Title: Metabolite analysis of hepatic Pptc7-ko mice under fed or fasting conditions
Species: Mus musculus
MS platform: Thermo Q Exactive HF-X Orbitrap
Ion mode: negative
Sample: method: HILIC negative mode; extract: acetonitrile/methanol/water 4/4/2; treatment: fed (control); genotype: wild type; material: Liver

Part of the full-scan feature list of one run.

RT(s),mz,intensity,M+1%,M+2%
51,83.0240,6.2e5,-,-
51,253.0173,3.8e6,10,6
51,256.1915,5.6e5,-,-
52,142.9523,3.4e6,-,-
52,137.0235,2.4e6,7,-
52,138.9397,1.7e6,-,-
52,269.0446,1.6e6,15,-
52,370.9840,1.4e6,-,-
52,433.9797,9.4e5,-,-
52,348.5807,7.0e5,-,-
52,135.9700,2.4e6,-,-
52,178.8796,2.2e6,-,-
52,157.9000,1.3e6,-,-
52,362.0702,9.9e5,-,-
52,193.9498,9.0e5,-,-
52,180.8781,8.7e5,-,-
52,139.9778,6.2e5,-,-
53,146.9075,3.1e6,-,-
53,148.9057,1.3e6,-,-
54,311.0608,2.8e6,-,-
54,314.0353,2.0e6,-,-
54,186.0513,1.7e6,-,-
54,154.0249,8.2e5,-,-
54,90.0009,7.7e5,-,-
54,236.0779,7.5e5,-,-
54,206.9963,5.8e5,-,-
55,341.1603,6.1e5,-,-
55,305.1715,5.5e5,-,-
56,146.8494,7.9e5,-,-
56,147.0790,4.8e5,-,-
56,231.9430,9.5e5,-,-
56,296.8020,8.0e5,-,-
56,125.0346,5.3e5,-,-
56,297.4617,5.1e5,-,-
56,161.9127,4.9e5,-,-
57,244.8968,3.5e6,-,-
57,209.9485,5.4e5,-,-
58,340.1398,3.4e6,20,-
58,236.0044,1.4e6,-,-
58,339.0901,7.0e5,-,-
58,276.9427,6.9e5,-,-
58,417.0679,6.6e5,-,-
58,254.9607,3.9e6,-,-
58,360.1960,1.5e6,-,-
58,96.9591,1.5e6,-,-
58,364.9968,1.4e6,21,-
58,336.9635,8.3e5,-,-
58,308.0114,7.1e5,-,-
58,327.1535,6.6e5,-,-
58,540.3175,4.8e5,-,-
59,213.0433,4.8e5,-,-
59,142.9565,5.2e5,-,-
60,531.2996,3.0e6,32,-
60,335.0229,4.8e5,-,-
60,217.0171,3.2e6,11,-
61,140.9076,7.0e5,-,-
61,154.8759,5.0e5,-,-
62,177.0396,3.7e6,9,11
62,264.1579,1.8e6,16,-
62,243.1023,1.3e6,18,-
62,333.2069,6.9e5,-,-
62,416.1412,6.4e5,-,-
62,241.9320,5.1e5,-,-
62,455.1381,4.9e5,-,-
62,135.0442,2.8e6,9,-
62,228.1601,2.7e6,12,-
62,324.1789,2.4e6,-,-
62,356.1534,1.7e6,-,-
62,137.0347,1.5e6,-,-
62,141.0547,1.3e6,-,-
62,114.0186,8.7e5,-,-
62,516.2800,7.0e5,-,-
62,494.2582,5.2e5,-,-
63,211.0718,1.1e6,-,-
63,151.0504,9.2e5,-,-
63,129.0296,1.1e6,-,-
63,253.0498,1.0e6,-,-
63,370.9629,7.6e5,-,-
63,149.0598,7.6e5,-,-
63,417.9848,6.6e5,-,-
64,354.9890,2.1e6,14,-
64,510.2528,1.6e6,-,-
64,515.3046,1.1e6,41,-
64,407.2799,6.3e5,-,-
64,244.8968,1.6e6,-,-
64,251.0154,7.2e5,-,-
65,356.1031,8.3e5,-,-
65,243.0441,8.0e5,-,-
65,189.0332,9.9e5,-,-
67,747.5180,2.6e6,34,11
67,745.5026,2.5e6,44,-
67,204.9806,1.9e6,-,-
67,153.9807,1.0e6,-,-
67,166.0501,7.7e5,-,-
67,773.5335,7.6e5,42,-
67,382.0631,6.4e5,-,-
67,352.1222,6.2e5,-,-
67,304.0784,1.6e6,14,-
68,268.0308,1.3e6,-,-
68,155.8732,6.8e5,-,-
68,134.8642,6.1e5,-,-
68,205.0347,3.8e6,-,-
68,241.0826,3.7e6,12,-
68,349.2016,7.6e5,-,-
69,201.1126,6.6e5,-,-
69,171.0113,5.1e5,-,-
69,85.0033,1.7e6,-,-
69,186.1128,6.1e5,-,-
69,387.0258,5.2e5,-,-
69,277.0595,5.0e5,-,-
70,284.0553,1.2e6,-,-
70,301.1038,1.2e6,-,-
70,396.9305,1.2e6,-,-
70,196.0278,1.1e6,-,-
70,208.9340,1.1e6,-,-
70,132.8669,1.0e6,-,-
70,263.1286,8.2e5,-,-
70,164.0344,7.0e5,-,-
70,425.1817,5.8e5,-,-
70,193.0224,4.7e5,-,-
70,241.0117,4.7e5,-,-
70,311.0743,1.6e6,-,-
70,220.0280,9.3e5,-,-
70,488.1771,9.0e5,-,-
70,291.0845,5.8e5,-,-
70,396.8760,5.4e5,31,-
70,386.0226,5.3e5,-,-
72,167.9309,1.5e6,-,-
72,169.9280,5.4e5,-,-
73,147.9456,1.3e6,-,-
73,125.8992,1.3e6,-,-
73,119.9460,7.4e5,-,-
73,123.9010,2.9e6,-,-
73,115.0026,1.9e6,-,-
73,130.9302,6.3e5,-,-
73,149.9438,5.1e5,-,-
74,116.9334,2.3e6,-,-
74,146.8497,5.2e5,-,-
75,126.9040,4.2e6,-,-
78,349.0020,2.2e6,-,-
78,95.9334,9.6e5,-,-
78,208.8559,8.1e5,-,-
78,199.8901,5.3e5,-,-
78,210.8536,5.0e5,-,-
78,235.9531,2.7e6,-,-
78,195.9349,1.4e6,-,-
78,158.9382,1.2e6,-,-
78,111.9563,7.4e5,-,-
78,430.8352,5.2e5,-,-
78,333.0282,5.2e5,-,-
79,203.9965,9.0e5,-,-
80,195.9526,5.6e5,-,-
82,84.9501,2.6e6,-,-
82,85.0033,1.6e6,-,-
83,594.2717,2.6e6,34,-
83,597.2465,9.7e5,30,-
83,79.9562,4.9e5,-,-
83,278.1064,8.3e5,-,-
84,515.2691,1.0e6,-,-
84,194.0121,1.0e6,-,-
84,313.9307,8.8e5,-,-
84,91.0291,8.3e5,-,-
85,496.2737,2.4e6,29,-
85,117.0546,1.2e6,-,-
85,511.5175,5.3e5,-,-
86,140.9676,1.6e6,-,-
86,175.0174,6.8e5,-,-
89,580.2926,1.1e6,36,-
89,255.0119,8.5e5,-,-
89,447.1340,7.3e5,24,-
89,115.0390,1.6e6,-,-
89,500.2857,9.4e5,44,-
89,146.8495,7.4e5,-,-
89,140.9074,5.9e5,-,-
89,154.8758,5.0e5,-,-
89,147.0789,4.9e5,-,-
92,605.4058,7.3e5,38,-
92,279.9952,3.3e6,8,8
92,101.0233,1.7e6,-,-
92,500.2950,1.2e6,-,-
92,287.0883,9.5e5,-,-
95,583.2671,1.0e6,34,-
95,212.9083,8.3e5,-,-
95,587.8281,5.8e5,-,-
96,231.9432,3.6e6,-,-
96,162.9390,3.1e6,-,-
96,290.0629,2.7e6,10,-
96,316.9209,2.7e6,-,-
96,401.8985,2.5e6,-,-
96,209.9485,2.4e6,12,15
96,161.9128,2.1e6,-,-
96,417.8731,1.4e6,-,-
96,486.8762,1.3e6,-,-
96,599.2626,1.3e6,30,-
96,502.8505,1.0e6,-,-
96,286.0414,8.8e5,-,-
96,243.8990,8.6e5,-,-
96,332.8951,8.0e5,-,-
96,571.8537,7.3e5,-,-
96,124.9830,6.5e5,-,-
96,159.9645,6.4e5,-,-
96,147.9620,6.0e5,-,-
96,317.9020,6.6e5,-,-
96,134.8936,4.7e5,-,-
99,119.9751,2.0e6,-,-
99,227.0669,3.0e6,-,-
99,84.9501,2.9e6,-,-
99,116.0244,1.4e6,-,-
100,213.0432,1.8e6,-,-
100,175.0240,1.2e6,-,-
100,207.0504,5.4e5,-,-
102,119.9751,2.2e6,-,-
102,85.0033,1.5e6,-,-
102,329.0303,6.1e5,-,-
102,181.0111,5.8e5,-,-
103,245.1180,5.5e5,-,-
103,140.9677,2.6e6,-,-
103,377.0909,1.9e6,-,-
104,214.1443,5.2e5,-,-
105,146.8497,7.1e5,-,-
105,407.2800,6.5e5,33,-
105,154.8760,6.5e5,-,-
105,140.9076,6.4e5,-,-
105,513.5296,6.1e5,-,-
105,232.6942,5.1e5,-,-
105,382.0633,1.1e6,-,-
105,206.0122,6.7e5,-,-
107,156.8353,5.2e5,-,-
108,241.9406,7.8e5,-,-
108,79.9563,7.1e5,-,-
108,100.0030,6.7e5,-,-
109,157.9619,1.1e6,-,-
109,80.9641,8.7e5,-,-
111,72.9920,2.0e6,-,-
112,85.0033,1.5e6,-,-
112,209.0450,5.1e5,-,-
113,220.9756,2.3e6,8,-
115,91.0291,9.3e5,-,-
116,244.1372,1.3e6,-,-
116,165.0549,7.7e5,-,-
116,145.0497,6.7e5,-,-
116,143.0704,6.7e5,-,-
117,131.0704,2.7e6,-,-
117,515.0308,1.1e6,28,-
117,514.0626,5.5e5,-,-
117,154.8755,4.8e5,-,-
118,517.2844,3.1e6,21,-
118,180.0328,2.9e6,5,-
118,119.9750,2.4e6,-,-
118,135.9700,2.4e6,-,-
118,85.0033,1.9e6,-,-
118,513.5263,1.6e6,30,-
118,91.0291,1.1e6,-,-
118,599.2617,7.3e5,-,-
118,515.0549,6.7e5,-,-
118,124.0063,1.5e6,-,-
118,136.9903,1.3e6,-,-
118,514.4940,6.7e5,-,-
119,885.5494,2.3e6,52,24
119,197.0422,2.0e6,-,-
119,530.2787,7.6e5,-,-
119,151.0392,5.0e5,-,-
119,555.2717,8.0e5,-,-
119,433.1536,7.7e5,30,-
120,207.0504,7.5e5,-,-
121,371.2073,5.2e5,-,-
121,129.0547,2.0e6,-,-
121,385.2231,1.5e6,21,-
121,151.0603,1.2e6,-,-
123,93.0084,1.2e6,-,-
123,137.9856,1.8e6,-,-
123,91.0291,9.0e5,-,-
123,171.1018,9.0e5,-,-
123,857.5182,6.7e5,-,-
123,154.8759,5.5e5,-,-
123,80.9158,5.1e5,-,-
124,213.9753,9.7e5,24,-
125,75.0077,1.4e6,-,-
125,103.0026,7.2e5,-,-
125,129.0547,2.9e6,8,-
128,129.0547,2.1e6,-,-
129,379.2125,7.7e5,-,-
130,85.0033,2.0e6,-,-
130,128.0165,8.2e5,-,-
130,149.0268,6.8e5,-,-
130,226.1443,5.8e5,-,-
131,87.0077,2.3e6,-,-
131,117.9276,1.8e6,-,-
131,134.8936,8.3e5,-,-
131,233.1525,7.5e5,-,-
132,71.0127,1.8e6,-,-
132,293.9449,2.5e6,12,-
132,766.5391,2.1e6,-,-
132,763.5115,1.9e6,61,-
132,430.8349,1.9e6,-,-
132,572.8047,1.4e6,-,-
132,361.2017,1.4e6,25,-
132,330.1937,1.2e6,-,-
132,470.8278,1.1e6,-,-
132,412.8246,9.0e5,-,-
132,370.9226,8.7e5,-,-
132,114.9330,8.1e5,-,-
132,83.0240,7.6e5,-,-
132,621.4007,6.7e5,-,-
132,495.8273,6.1e5,-,-
132,739.5118,6.0e5,-,-
132,406.0294,5.2e5,-,-
132,429.1974,5.1e5,-,-
132,513.8377,5.0e5,-,-
133,379.2519,1.1e6,22,-
133,349.2017,9.1e5,-,-
133,281.0888,8.1e5,-,-
133,241.0116,7.1e5,-,-
133,265.0020,5.4e5,-,-
133,250.9862,9.1e5,-,-
133,328.9635,8.9e5,-,-
133,186.1128,6.9e5,-,-
133,305.0000,6.7e5,-,-
133,259.0223,4.8e5,-,-
133,473.2821,4.7e5,-,-
134,294.9420,1.8e6,-,-
134,352.8575,1.6e6,-,-
134,111.0189,1.4e6,-,-
134,315.1743,1.2e6,20,-
134,130.0863,9.8e5,-,-
134,767.5424,9.2e5,-,-
134,232.6938,9.0e5,-,-
134,139.0061,8.2e5,-,-
134,216.0145,7.4e5,-,-
134,208.0722,7.0e5,-,-
134,227.2012,6.9e5,-,-
134,365.2329,6.6e5,-,-
134,251.0782,6.4e5,-,-
134,83.0128,6.0e5,-,-
134,619.2892,6.0e5,-,-
134,431.8343,6.0e5,-,-
134,399.1660,5.8e5,-,-
134,171.1382,5.7e5,-,-
134,145.0860,5.3e5,-,-
134,170.0815,5.2e5,-,-
134,222.0259,4.0e6,11,-
134,112.9869,3.6e6,-,-
134,111.0077,3.1e6,7,-
134,145.0133,2.2e6,-,-
134,206.0816,1.9e6,13,-
134,101.0597,1.6e6,-,-
134,351.2200,1.5e6,22,-
134,275.9301,1.4e6,-,-
134,274.8796,1.2e6,-,-
134,201.1126,1.2e6,-,-
134,199.1697,1.1e6,-,-
134,202.1078,8.8e5,-,-
134,157.1225,8.6e5,-,-
134,190.0537,8.2e5,-,-
134,210.9311,7.1e5,-,-
134,295.8873,7.1e5,-,-
134,146.9741,6.9e5,-,-
134,236.0922,6.7e5,-,-
135,309.0951,2.2e6,18,-
135,158.0813,2.0e6,10,-
135,482.0104,1.8e6,30,-
135,227.0224,1.4e6,-,-
135,326.0560,1.2e6,-,-
135,440.1053,1.1e6,-,-
135,113.0234,1.0e6,-,-
135,313.8976,9.1e5,-,-
135,85.0284,9.0e5,-,-
135,137.0347,8.8e5,-,-
135,533.1865,7.2e5,-,-
135,129.0911,6.6e5,-,-
135,288.6194,6.3e5,-,-
135,284.9738,5.5e5,-,-
135,192.0659,5.4e5,-,-
135,115.0754,5.1e5,-,-
135,196.9017,5.1e5,-,-
135,96.0080,4.8e5,-,-
135,508.8126,4.8e5,-,-
135,206.9961,4.8e5,-,-
135,372.8648,2.1e6,-,-
135,115.0391,1.1e6,-,-
135,188.9854,7.0e5,-,-
135,788.5230,6.8e5,41,-
135,174.9609,5.9e5,-,-
135,156.9433,4.8e5,-,-
136,275.0593,1.9e6,12,-
136,274.1658,1.3e6,-,-
136,452.8168,9.6e5,-,-
136,434.8063,5.8e5,-,-
136,273.1706,5.1e5,-,-
137,185.0117,6.2e5,-,-
138,573.8047,5.4e5,-,-
138,574.8035,4.8e5,-,-
138,84.9501,3.2e6,-,-
138,220.9756,8.3e5,-,-
138,135.0433,8.1e5,-,-
138,133.9456,7.8e5,-,-
138,154.8756,6.5e5,-,-
138,172.8096,5.7e5,-,-
138,374.9483,5.2e5,-,-
138,134.1455,4.9e5,-,-
